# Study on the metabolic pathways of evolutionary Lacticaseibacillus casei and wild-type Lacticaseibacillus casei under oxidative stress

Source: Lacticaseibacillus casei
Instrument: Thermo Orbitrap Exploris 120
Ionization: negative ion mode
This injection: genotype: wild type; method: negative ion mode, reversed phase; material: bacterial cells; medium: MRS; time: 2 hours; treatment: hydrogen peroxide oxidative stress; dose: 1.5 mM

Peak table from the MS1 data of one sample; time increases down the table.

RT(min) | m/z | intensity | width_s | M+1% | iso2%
1.01 | 402.9949 | 4.5e5 | 7 | - | -
1.01 | 471.1620 | 2.7e6 | 2 | 28 | -
1.01 | 313.1142 | 8.8e5 | 3 | - | -
1.01 | 320.1284 | 8.2e5 | 2 | - | -
1.01 | 614.2426 | 6.4e5 | 3 | - | -
1.01 | 600.2268 | 4.5e5 | 4 | - | -
1.02 | 295.0935 | 2.1e6 | 2 | - | -
1.02 | 146.0458 | 1.2e6 | 9 | - | -
1.02 | 687.1666 | 6.6e5 | 2 | - | -
1.02 | 689.0870 | 6.1e5 | 3 | - | -
1.02 | 327.1308 | 5.6e5 | 2 | - | -
1.02 | 281.1145 | 5.0e5 | 1 | - | -
1.02 | 524.1037 | 2.1e6 | 2 | 19 | -
1.02 | 115.0037 | 2.1e6 | 4 | - | -
1.02 | 131.0350 | 1.4e6 | 17 | - | -
1.02 | 112.9992 | 8.4e5 | 5 | - | -
1.02 | 226.0650 | 7.0e5 | 25 | - | -
1.02 | 296.0982 | 7.0e5 | 2 | - | -
1.02 | 642.2850 | 5.2e5 | 2 | - | -
1.02 | 387.2245 | 5.0e5 | 2 | - | -
1.02 | 442.0166 | 9.8e5 | 3 | - | -
1.02 | 499.2157 | 9.8e5 | 4 | - | -
1.02 | 378.0958 | 9.0e5 | 3 | - | -
1.02 | 252.0878 | 6.9e5 | 5 | - | -
1.02 | 373.2088 | 6.2e5 | 3 | - | -
1.02 | 572.1968 | 5.9e5 | 2 | - | -
1.03 | 91.0037 | 1.5e6 | 35 | - | -
1.03 | 281.0812 | 1.4e6 | 2 | - | -
1.03 | 222.0441 | 1.3e6 | 3 | - | -
1.03 | 307.0671 | 1.1e6 | 3 | - | -
1.03 | 440.0858 | 9.2e5 | 3 | - | -
1.03 | 444.1735 | 7.2e5 | 5 | - | -
1.03 | 483.2934 | 7.1e5 | 2 | - | -
1.03 | 475.0981 | 4.5e5 | 2 | - | -
1.03 | 568.1584 | 4.2e5 | 1 | - | -
1.03 | 489.1951 | 1.9e6 | 2 | 19 | -
1.03 | 289.9366 | 1.6e6 | 6 | - | -
1.03 | 538.0833 | 1.5e6 | 2 | 23 | -
1.03 | 260.1252 | 1.4e6 | 2 | - | -
1.03 | 277.0329 | 1.4e6 | 6 | - | -
1.03 | 157.0117 | 5.8e5 | 3 | - | -
1.03 | 242.0786 | 5.0e5 | 4 | - | -
1.03 | 391.0323 | 4.3e5 | 3 | - | -
1.03 | 444.0224 | 4.1e5 | 2 | - | -
1.04 | 147.0299 | 2.6e6 | 4 | - | -
1.04 | 470.1892 | 2.5e6 | 2 | 25 | -
1.04 | 258.1459 | 2.1e6 | 2 | 15 | -
1.04 | 78.9590 | 1.6e6 | 6 | - | -
1.04 | 343.1620 | 1.3e6 | 3 | - | -
1.04 | 661.2434 | 1.2e6 | 3 | - | -
1.04 | 287.1361 | 1.1e6 | 2 | - | -
1.04 | 403.1833 | 1.1e6 | 3 | - | -
1.04 | 469.1198 | 1.0e6 | 2 | - | -
1.04 | 270.0912 | 7.7e5 | 6 | - | -
1.04 | 524.2478 | 7.6e5 | 2 | - | -
1.04 | 159.0300 | 7.4e5 | 7 | - | -
1.04 | 290.9445 | 6.8e5 | 3 | - | -
1.04 | 188.9491 | 5.7e5 | 3 | - | -
1.04 | 387.1145 | 5.7e5 | 6 | - | -
1.04 | 217.1193 | 5.5e5 | 2 | - | -
1.04 | 201.0380 | 4.5e5 | 3 | - | -
1.04 | 187.0014 | 4.5e5 | 5 | - | -
1.04 | 286.1044 | 1.7e6 | 3 | - | -
1.04 | 799.3229 | 7.6e5 | 4 | 54 | -
1.04 | 460.2051 | 6.8e5 | 2 | - | -
1.04 | 258.1823 | 5.4e5 | 3 | - | -
1.04 | 873.3243 | 4.9e5 | 1 | - | -
1.04 | 181.0612 | 4.6e5 | 4 | - | -
1.04 | 170.0459 | 4.1e5 | 3 | - | -
1.05 | 244.1303 | 3.4e6 | 2 | - | -
1.05 | 89.0288 | 1.8e6 | 2 | - | -
1.05 | 385.1365 | 1.2e6 | 3 | - | -
1.05 | 105.0193 | 1.1e6 | 6 | - | -
1.05 | 360.0712 | 2.8e6 | 2 | 14 | -
1.05 | 517.1904 | 1.4e6 | 2 | 26 | -
1.05 | 196.0614 | 5.3e5 | 3 | - | -
1.06 | 205.0354 | 2.2e6 | 3 | - | -
1.06 | 552.2898 | 1.1e6 | 1 | 24 | -
1.06 | 303.1393 | 4.7e5 | 2 | - | -
1.06 | 788.3081 | 4.2e5 | 2 | - | -
1.06 | 203.1037 | 2.5e6 | 1 | - | -
1.06 | 256.0939 | 2.4e6 | 2 | 16 | -
1.06 | 231.1349 | 2.4e6 | 2 | 12 | -
1.06 | 400.1473 | 2.2e6 | 2 | 21 | -
1.06 | 230.1147 | 2.2e6 | 3 | 8 | -
1.06 | 399.0962 | 2.1e6 | 2 | 19 | -
1.06 | 425.0050 | 2.0e6 | 2 | 37 | -
1.06 | 361.1418 | 1.9e6 | 1 | 23 | -
1.06 | 596.1337 | 1.6e6 | 1 | 31 | -
1.06 | 515.2109 | 1.6e6 | 3 | 23 | -
1.06 | 185.0567 | 1.5e6 | 3 | - | -
1.06 | 248.0540 | 1.5e6 | 3 | - | -
1.06 | 187.0725 | 1.4e6 | 2 | - | -
1.06 | 461.0652 | 1.2e6 | 2 | 32 | -
1.06 | 681.1776 | 1.2e6 | 2 | 27 | -
1.06 | 469.2780 | 1.2e6 | 3 | 32 | -
1.06 | 301.1518 | 1.2e6 | 3 | - | -
1.06 | 371.1208 | 1.0e6 | 3 | - | -
1.06 | 316.1150 | 7.5e5 | 2 | - | -
1.06 | 451.0365 | 6.4e5 | 2 | - | -
1.06 | 445.2054 | 5.9e5 | 2 | - | -
1.06 | 422.1569 | 5.7e5 | 1 | - | -
1.06 | 401.1314 | 4.7e5 | 3 | - | -
1.06 | 670.2015 | 4.3e5 | 2 | - | -
1.06 | 499.1796 | 4.2e5 | 3 | - | -
1.06 | 278.0437 | 4.1e5 | 1 | - | -
1.07 | 332.1463 | 2.1e6 | 2 | 11 | -
1.07 | 479.6741 | 1.7e6 | 1 | 41 | -
1.07 | 217.0831 | 1.2e6 | 3 | - | -
1.07 | 373.1727 | 1.2e6 | 2 | - | -
1.07 | 960.3562 | 9.8e5 | 2 | 41 | -
1.07 | 628.0700 | 9.1e5 | 2 | - | -
1.07 | 604.2221 | 9.1e5 | 2 | 31 | -
1.07 | 457.6609 | 8.6e5 | 1 | - | -
1.07 | 217.0465 | 7.5e5 | 2 | - | -
1.07 | 474.1842 | 5.0e5 | 5 | - | -
1.07 | 215.0674 | 4.7e5 | 12 | - | -
1.07 | 242.1146 | 4.3e5 | 5 | - | -
1.07 | 113.0244 | 2.4e6 | 15 | - | -
1.07 | 359.1571 | 1.6e6 | 2 | - | -
1.07 | 85.0294 | 1.3e6 | 6 | - | -
1.07 | 217.0299 | 1.2e6 | 7 | - | -
1.07 | 291.0655 | 1.0e6 | 3 | 26 | -
1.07 | 556.2373 | 9.3e5 | 8 | 84 | -
1.07 | 667.0919 | 8.0e5 | 2 | - | -
1.07 | 163.0402 | 6.4e5 | 2 | - | -
1.08 | 304.1514 | 1.8e6 | 2 | - | -
1.08 | 704.2381 | 1.8e6 | 2 | 24 | -
1.08 | 540.2422 | 1.4e6 | 3 | 20 | -
1.08 | 487.2161 | 1.1e6 | 2 | - | -
1.08 | 325.9969 | 1.0e6 | 3 | - | -
1.08 | 288.1201 | 9.0e5 | 2 | - | -
1.08 | 379.1357 | 7.4e5 | 2 | - | -
1.08 | 427.1945 | 7.0e5 | 3 | - | -
1.08 | 415.2312 | 5.3e5 | 1 | - | -
1.08 | 370.1373 | 5.0e5 | 3 | - | -
1.08 | 809.2361 | 4.6e5 | 2 | - | -
1.08 | 114.0196 | 4.2e5 | 4 | - | -
1.08 | 531.2059 | 4.1e5 | 3 | - | -
1.08 | 355.0440 | 1.2e6 | 2 | - | -
1.08 | 250.0582 | 1.0e6 | 2 | - | -
1.08 | 376.1358 | 7.5e5 | 3 | - | -
1.08 | 343.2097 | 6.4e5 | 1 | - | -
1.08 | 239.0676 | 6.2e5 | 3 | - | -
1.08 | 420.1987 | 5.4e5 | 5 | - | -
1.08 | 442.1581 | 4.5e5 | 4 | - | -
1.09 | 316.1515 | 2.1e6 | 2 | - | -
1.09 | 554.0776 | 9.7e5 | 2 | - | -
1.09 | 345.1414 | 6.1e5 | 3 | - | -
1.09 | 468.1428 | 4.9e5 | 2 | - | -
1.09 | 702.3056 | 4.7e5 | 1 | - | -
1.09 | 349.1616 | 4.3e5 | 2 | - | -
1.09 | 644.2533 | 1.2e6 | 2 | - | -
1.09 | 414.1630 | 7.1e5 | 3 | - | -
1.10 | 302.1358 | 3.1e6 | 2 | - | -
1.10 | 187.1089 | 2.2e6 | 2 | - | -
1.10 | 346.1617 | 1.2e6 | 2 | - | -
1.10 | 426.2467 | 1.0e6 | 2 | - | -
1.10 | 357.1413 | 7.7e5 | 3 | - | -
1.10 | 513.1951 | 7.6e5 | 5 | 42 | -
1.10 | 916.3295 | 6.7e5 | 5 | 50 | -
1.10 | 379.1723 | 5.1e5 | 4 | - | -
1.10 | 538.1790 | 4.9e5 | 2 | - | -
1.10 | 302.0999 | 4.1e5 | 2 | - | -
1.10 | 400.1836 | 1.8e6 | 3 | 13 | -
1.10 | 288.1566 | 1.7e6 | 2 | 12 | -
1.10 | 350.0756 | 1.7e6 | 2 | - | -
1.10 | 585.2877 | 1.7e6 | 1 | 31 | -
1.10 | 258.1823 | 1.5e6 | 2 | 16 | -
1.10 | 472.2038 | 1.2e6 | 2 | 20 | -
1.10 | 238.0721 | 9.7e5 | 2 | - | -
1.10 | 374.1563 | 9.1e5 | 1 | - | -
1.10 | 416.1789 | 7.2e5 | 2 | - | -
1.10 | 655.1984 | 7.1e5 | 2 | 29 | -
1.10 | 386.1680 | 6.0e5 | 3 | - | -
1.10 | 744.2995 | 5.3e5 | 3 | - | -
1.10 | 292.1315 | 5.1e5 | 2 | - | -
1.10 | 453.0755 | 4.9e5 | 3 | - | -
1.10 | 604.1416 | 4.9e5 | 2 | - | -
1.10 | 329.0925 | 1.7e6 | 2 | 17 | -
1.10 | 629.2543 | 1.1e6 | 4 | 26 | -
1.10 | 355.1621 | 1.1e6 | 2 | - | -
1.10 | 261.1092 | 9.9e5 | 2 | - | -
1.10 | 597.2638 | 8.0e5 | 5 | - | -
1.10 | 421.1463 | 7.7e5 | 2 | - | -
1.10 | 534.2305 | 7.1e5 | 1 | - | -
1.10 | 421.1827 | 6.2e5 | 2 | - | -
1.10 | 339.0599 | 5.9e5 | 2 | - | -
1.10 | 483.1721 | 5.3e5 | 1 | - | -
1.10 | 244.1192 | 4.5e5 | 1 | - | -
1.11 | 274.1409 | 3.2e6 | 2 | 14 | -
1.11 | 309.1094 | 2.6e6 | 2 | - | -
1.11 | 318.0610 | 2.5e6 | 2 | - | -
1.11 | 412.1127 | 2.3e6 | 2 | 13 | -
1.11 | 524.1748 | 2.1e6 | 1 | - | -
1.11 | 426.1629 | 1.9e6 | 2 | 18 | -
1.11 | 372.1171 | 1.6e6 | 2 | - | -
1.11 | 276.0176 | 1.5e6 | 2 | - | -
1.11 | 420.2351 | 1.5e6 | 2 | 28 | -
1.11 | 343.1620 | 1.4e6 | 3 | - | -
1.11 | 411.1273 | 1.1e6 | 2 | - | -
1.11 | 645.1425 | 8.8e5 | 2 | - | -
1.11 | 466.2412 | 6.3e5 | 1 | - | -
1.11 | 328.0898 | 5.7e5 | 2 | - | -
1.11 | 809.3903 | 5.3e5 | 1 | - | -
1.11 | 622.2763 | 4.4e5 | 1 | - | -
1.11 | 585.7136 | 4.3e5 | 2 | - | -
1.11 | 361.1067 | 4.1e5 | 1 | - | -
1.11 | 370.1731 | 2.4e6 | 4 | 17 | -
1.11 | 412.1837 | 1.8e6 | 3 | 21 | -
1.11 | 559.2373 | 1.5e6 | 2 | - | -
1.11 | 456.1851 | 1.5e6 | 1 | - | -
1.11 | 380.0512 | 1.4e6 | 2 | - | -
1.11 | 375.0255 | 1.2e6 | 2 | - | -
1.11 | 353.1564 | 1.1e6 | 2 | - | -
1.11 | 231.1351 | 1.0e6 | 2 | - | -
1.11 | 601.1525 | 9.1e5 | 1 | - | -
1.11 | 611.1816 | 8.9e5 | 1 | - | -
1.11 | 701.2742 | 8.8e5 | 2 | - | -
1.11 | 565.1762 | 8.3e5 | 1 | - | -
1.11 | 115.0037 | 8.3e5 | 3 | - | -
1.11 | 320.0579 | 8.2e5 | 2 | - | -
1.11 | 843.3131 | 6.4e5 | 1 | - | -
1.11 | 116.0717 | 6.0e5 | 3 | - | -
1.12 | 560.2203 | 2.8e6 | 3 | 29 | -
1.12 | 175.0248 | 2.5e6 | 2 | - | -
1.12 | 509.1640 | 2.1e6 | 1 | 18 | -
1.12 | 596.1708 | 9.2e5 | 1 | - | -
1.12 | 630.1314 | 8.6e5 | 2 | - | -
1.12 | 724.2656 | 7.5e5 | 1 | - | -
1.12 | 302.1721 | 6.0e5 | 2 | - | -
1.12 | 360.1409 | 5.8e5 | 2 | - | -
1.12 | 570.2530 | 5.6e5 | 3 | - | -
1.12 | 361.0886 | 4.8e5 | 2 | - | -
1.12 | 429.1262 | 4.3e5 | 6 | - | -
1.12 | 610.0957 | 4.3e5 | 3 | - | -
1.12 | 441.1737 | 3.3e6 | 2 | 21 | -
1.12 | 217.1193 | 2.6e6 | 2 | - | -
1.12 | 668.1920 | 2.2e6 | 1 | 45 | -
1.12 | 396.1162 | 1.7e6 | 3 | 26 | -
1.12 | 639.3216 | 1.6e6 | 3 | 43 | -
1.12 | 586.1419 | 1.6e6 | 2 | 25 | 59
1.12 | 335.1460 | 1.5e6 | 3 | - | -
1.12 | 648.1354 | 1.5e6 | 2 | 29 | -
1.12 | 493.2517 | 1.4e6 | 2 | - | -
1.12 | 380.0627 | 1.3e6 | 2 | - | -
1.12 | 586.2476 | 1.2e6 | 2 | - | -
1.12 | 223.0460 | 1.0e6 | 57 | - | -
1.12 | 803.2345 | 8.5e5 | 2 | 44 | -
1.12 | 302.0330 | 8.3e5 | 2 | - | -
1.12 | 818.2465 | 7.6e5 | 2 | 56 | -
1.12 | 297.0830 | 6.3e5 | 3 | - | -
1.12 | 135.0323 | 6.1e5 | 2 | - | -
1.12 | 447.1368 | 6.1e5 | 3 | - | -
1.12 | 270.1460 | 5.8e5 | 2 | - | -
1.12 | 709.2540 | 5.7e5 | 2 | - | -
1.12 | 742.1924 | 5.2e5 | 1 | - | -
1.12 | 357.0688 | 4.6e5 | 2 | - | -
1.12 | 460.1501 | 4.5e5 | 3 | - | -
1.13 | 365.0515 | 3.1e6 | 2 | 13 | -
1.13 | 653.1809 | 2.8e6 | 1 | 27 | -
1.13 | 365.0402 | 2.4e6 | 2 | - | -
1.13 | 357.1050 | 1.9e6 | 3 | 18 | -
1.13 | 633.1250 | 1.8e6 | 2 | 28 | -
1.13 | 571.1313 | 1.6e6 | 2 | 22 | 35
1.13 | 485.2002 | 1.2e6 | 3 | - | -
1.13 | 407.0821 | 7.5e5 | 2 | - | -
1.13 | 335.0611 | 7.0e5 | 3 | - | -
1.13 | 288.9652 | 6.4e5 | 2 | - | -
1.13 | 828.3014 | 6.3e5 | 2 | - | -
1.13 | 334.0810 | 5.3e5 | 2 | - | -
1.13 | 345.0936 | 5.1e5 | 1 | - | -
1.13 | 257.0279 | 1.9e6 | 2 | - | -
1.13 | 415.1105 | 1.8e6 | 2 | 18 | -
1.13 | 260.0234 | 1.3e6 | 3 | - | -
1.13 | 542.2215 | 1.3e6 | 3 | 30 | -
1.13 | 415.1470 | 1.2e6 | 2 | - | -
1.13 | 227.0673 | 1.1e6 | 3 | - | -
1.13 | 318.1671 | 8.9e5 | 2 | - | -
1.13 | 273.0727 | 8.6e5 | 3 | - | -
1.13 | 142.0509 | 6.1e5 | 3 | - | -
1.14 | 256.0939 | 3.1e6 | 3 | 11 | -
1.14 | 246.0619 | 1.9e6 | 3 | 14 | -
1.14 | 337.0442 | 1.7e6 | 4 | 21 | -
1.14 | 372.1044 | 9.9e5 | 3 | - | -
1.14 | 214.9962 | 8.1e5 | 2 | - | -
1.14 | 174.0771 | 7.6e5 | 3 | - | -
1.14 | 958.3760 | 7.4e5 | 2 | 47 | -
1.14 | 512.2109 | 6.2e5 | 1 | - | -
1.14 | 273.0019 | 4.6e5 | 2 | - | -
1.14 | 335.0919 | 4.2e5 | 3 | - | -
1.14 | 345.1777 | 2.0e6 | 2 | 15 | -
1.14 | 218.0670 | 1.8e6 | 4 | - | -
1.14 | 467.1533 | 1.7e6 | 1 | - | -
1.14 | 317.0990 | 1.7e6 | 2 | - | -
1.14 | 216.9442 | 7.8e5 | 3 | - | -
1.14 | 228.0514 | 7.0e5 | 2 | - | -
1.14 | 317.1465 | 6.4e5 | 3 | - | -
1.14 | 398.1317 | 6.0e5 | 1 | - | -
1.14 | 460.1683 | 5.9e5 | 2 | - | -
1.14 | 374.1206 | 5.0e5 | 2 | - | -
1.15 | 187.0248 | 1.3e6 | 4 | - | -
1.15 | 88.0404 | 1.0e6 | 3 | - | -
1.15 | 315.1674 | 8.1e5 | 5 | - | -
1.15 | 362.1463 | 5.3e5 | 4 | - | -
1.15 | 440.1776 | 4.9e5 | 2 | - | -
1.15 | 184.0001 | 4.3e5 | 3 | - | -
1.15 | 235.0724 | 2.4e6 | 2 | 15 | -
1.15 | 780.2848 | 8.6e5 | 3 | 51 | -
1.15 | 526.2995 | 8.2e5 | 3 | 34 | -
1.15 | 453.2103 | 7.8e5 | 3 | - | -
1.15 | 213.0880 | 7.5e5 | 3 | - | -
1.15 | 403.1292 | 7.0e5 | 3 | - | -
1.15 | 297.0494 | 6.9e5 | 2 | - | -
1.15 | 537.2776 | 6.0e5 | 2 | - | -
1.15 | 431.1780 | 4.2e5 | 3 | - | -
1.16 | 390.1060 | 2.0e6 | 4 | 16 | -
1.16 | 252.1466 | 1.7e6 | 2 | - | -
1.16 | 538.2612 | 9.6e5 | 1 | - | -
1.16 | 524.2466 | 8.5e5 | 2 | - | -
1.16 | 345.1414 | 6.7e5 | 6 | - | -
1.16 | 601.2108 | 5.3e5 | 2 | - | -
1.16 | 470.1882 | 4.8e5 | 3 | - | -
1.16 | 310.1145 | 4.4e5 | 3 | - | -
1.16 | 343.0913 | 4.4e5 | 1 | - | -
1.16 | 492.2200 | 2.8e6 | 3 | 27 | -
1.16 | 237.0881 | 2.6e6 | 3 | 15 | -
1.16 | 103.0400 | 8.8e5 | 3 | - | -
1.16 | 530.2352 | 6.8e5 | 2 | 31 | -
1.16 | 214.1086 | 6.0e5 | 4 | - | -
1.16 | 473.2067 | 5.1e5 | 3 | - | -
1.16 | 298.1522 | 4.7e5 | 2 | - | -
1.16 | 686.2823 | 4.7e5 | 4 | - | -
1.16 | 650.2471 | 4.1e5 | 4 | - | -
1.16 | 607.2698 | 4.1e5 | 2 | - | -
1.17 | 746.3580 | 7.2e5 | 2 | 36 | -
1.17 | 639.2054 | 5.3e5 | 3 | - | -
1.17 | 382.1356 | 8.7e5 | 4 | - | -
1.17 | 552.2771 | 7.9e5 | 2 | - | -
1.17 | 315.2038 | 6.6e5 | 3 | - | -
1.17 | 191.0560 | 6.5e5 | 2 | - | -
1.17 | 399.1522 | 4.9e5 | 2 | - | -
1.17 | 430.1940 | 4.9e5 | 4 | - | -
1.17 | 594.2993 | 4.6e5 | 2 | - | -
1.17 | 712.2903 | 4.6e5 | 4 | 51 | -
1.17 | 216.0879 | 4.2e5 | 3 | - | -
1.18 | 258.1460 | 2.5e6 | 3 | 17 | -
1.18 | 330.1137 | 2.2e6 | 3 | 19 | -
1.18 | 472.2037 | 2.2e6 | 3 | - | -
1.18 | 685.2793 | 1.5e6 | 4 | - | -
1.18 | 454.1929 | 1.4e6 | 4 | 30 | -
1.18 | 360.1278 | 1.3e6 | 3 | - | -
1.18 | 190.0722 | 1.3e6 | 2 | - | -
1.18 | 300.1203 | 1.3e6 | 2 | - | -
1.18 | 392.0649 | 1.2e6 | 3 | 24 | -
1.18 | 355.1355 | 1.1e6 | 2 | - | -
1.18 | 330.1312 | 1.1e6 | 2 | - | -
1.18 | 288.1566 | 9.6e5 | 3 | - | -
1.18 | 228.0990 | 9.4e5 | 2 | - | -
1.18 | 232.1191 | 9.0e5 | 4 | - | -
1.18 | 699.2956 | 8.8e5 | 4 | 43 | -
1.18 | 421.1827 | 8.5e5 | 3 | - | -
1.18 | 471.2208 | 8.3e5 | 2 | - | -
1.18 | 680.3485 | 8.3e5 | 3 | - | -
1.18 | 379.1357 | 7.6e5 | 3 | - | -
1.18 | 286.1045 | 7.5e5 | 3 | - | -
1.18 | 616.2459 | 6.8e5 | 4 | 35 | -
1.18 | 160.0615 | 5.4e5 | 3 | - | -
1.18 | 125.0245 | 4.3e5 | 5 | - | -
1.18 | 337.1284 | 4.1e5 | 2 | - | -
1.18 | 308.0988 | 1.9e6 | 3 | 8 | -
1.18 | 298.0698 | 1.8e6 | 3 | - | -
1.18 | 195.0510 | 1.7e6 | 4 | - | -
1.18 | 244.1191 | 1.7e6 | 3 | 17 | -
1.18 | 288.1201 | 1.0e6 | 3 | - | -
1.18 | 274.1300 | 7.9e5 | 3 | - | -
1.18 | 262.1297 | 7.1e5 | 2 | - | -
1.18 | 407.1673 | 6.8e5 | 4 | - | -
1.18 | 384.1886 | 6.7e5 | 2 | - | -
1.18 | 277.0215 | 5.8e5 | 4 | - | -
1.18 | 477.1538 | 5.7e5 | 3 | - | -
1.18 | 191.0050 | 5.1e5 | 3 | - | -
1.18 | 714.3423 | 5.0e5 | 3 | - | -
1.18 | 217.0465 | 4.9e5 | 3 | - | -
1.18 | 349.1614 | 4.6e5 | 2 | - | -
1.18 | 387.1143 | 4.5e5 | 6 | - | -
1.18 | 389.1678 | 4.1e5 | 4 | - | -
1.18 | 361.1067 | 1.8e6 | 3 | 15 | -
1.18 | 165.0405 | 9.8e5 | 4 | - | -
1.18 | 188.0565 | 9.2e5 | 3 | - | -
1.18 | 437.1779 | 8.8e5 | 2 | - | -
1.18 | 310.1507 | 7.6e5 | 2 | - | -
1.18 | 338.1834 | 6.8e5 | 2 | - | -
1.18 | 491.1931 | 6.7e5 | 3 | - | -
1.18 | 197.0568 | 5.3e5 | 2 | - | -
1.18 | 279.0389 | 5.3e5 | 3 | - | -
1.18 | 303.0834 | 5.1e5 | 3 | - | -
1.18 | 316.1154 | 4.3e5 | 3 | - | -
1.18 | 382.0361 | 4.3e5 | 4 | - | -
1.19 | 144.0302 | 2.5e6 | 3 | - | -
